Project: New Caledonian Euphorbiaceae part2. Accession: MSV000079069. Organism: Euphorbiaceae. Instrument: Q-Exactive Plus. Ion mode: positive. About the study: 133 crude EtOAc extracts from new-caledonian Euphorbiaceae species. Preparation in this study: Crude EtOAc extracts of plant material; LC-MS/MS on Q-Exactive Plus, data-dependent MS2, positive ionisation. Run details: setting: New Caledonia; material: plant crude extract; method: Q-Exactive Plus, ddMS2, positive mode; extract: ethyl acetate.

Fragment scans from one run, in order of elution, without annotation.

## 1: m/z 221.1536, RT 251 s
63.9576|0.300 79.0547|0.328 81.0703|0.535 93.0702|1.000 95.0495|0.388 105.0700|0.302 107.0858|0.874 119.0855|0.406 161.1323|0.464 221.1532|0.651

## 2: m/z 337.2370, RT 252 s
67.0548|0.669 81.0703|0.823 83.0859|0.579 93.0702|0.645 95.0858|0.686 107.0857|0.534 111.0807|0.785 147.1168|0.604 165.1273|0.652 277.2157|1.000

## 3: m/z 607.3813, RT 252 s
86.0968|0.464 157.1335|0.155 181.1334|0.406 185.1285|0.097 209.1284|0.196 225.1956|0.224 282.1808|1.000 310.1758|0.350 350.2431|0.199 378.2390|0.114

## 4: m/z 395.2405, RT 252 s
98.0968|1.000 182.1540|0.152 311.1170|0.463 317.2018|0.061 335.2168|0.179 395.2403|0.295

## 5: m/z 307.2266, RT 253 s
81.0703|0.431 93.0702|0.322 95.0859|0.324 105.0701|0.336 107.0857|0.434 109.0650|0.762 119.0857|0.309 165.1272|0.653 261.2207|0.431 289.2158|1.000

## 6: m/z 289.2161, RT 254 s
81.0704|0.730 93.0703|0.765 95.0859|0.564 105.0702|0.589 107.0859|1.000 119.0857|0.527 121.0650|0.620 121.1013|0.528 261.2210|0.563 289.2158|0.724

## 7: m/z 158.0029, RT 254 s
55.9351|0.153 74.9381|0.071 78.9975|0.199 97.0079|0.296 106.9922|1.000 115.9643|0.182 117.9597|0.097 125.0026|0.947 128.9508|0.184 135.9453|0.095

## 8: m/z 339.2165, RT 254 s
57.0706|1.000 81.0704|0.099 85.0653|0.788 95.0860|0.126 137.0598|0.218 149.0233|0.799 179.1064|0.222 219.1377|0.595 237.1485|0.179 321.2062|0.133

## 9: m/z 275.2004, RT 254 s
81.0703|0.539 91.0546|0.518 93.0702|0.361 95.0859|0.332 105.0701|0.854 119.0856|0.945 131.0856|0.340 133.1011|0.998 147.1167|0.695 275.2001|1.000

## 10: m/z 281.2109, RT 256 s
67.0547|0.392 69.0703|0.344 81.0704|0.728 83.0859|0.421 93.0702|0.335 95.0859|0.777 107.0855|0.304 111.0807|0.533 123.0805|1.000 133.1008|0.310

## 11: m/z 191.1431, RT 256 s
69.0340|0.171 81.0704|0.184 105.9631|0.186 107.0857|0.361 121.1012|0.166 131.0854|0.169 133.1012|0.374 135.0805|0.147 173.1324|0.291 191.1429|1.000

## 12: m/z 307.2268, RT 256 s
81.0703|0.498 95.0858|0.381 107.0858|0.602 109.0650|0.723 109.1016|0.365 119.0856|0.360 165.1272|0.600 229.1217|0.343 261.2213|0.403 289.2156|1.000
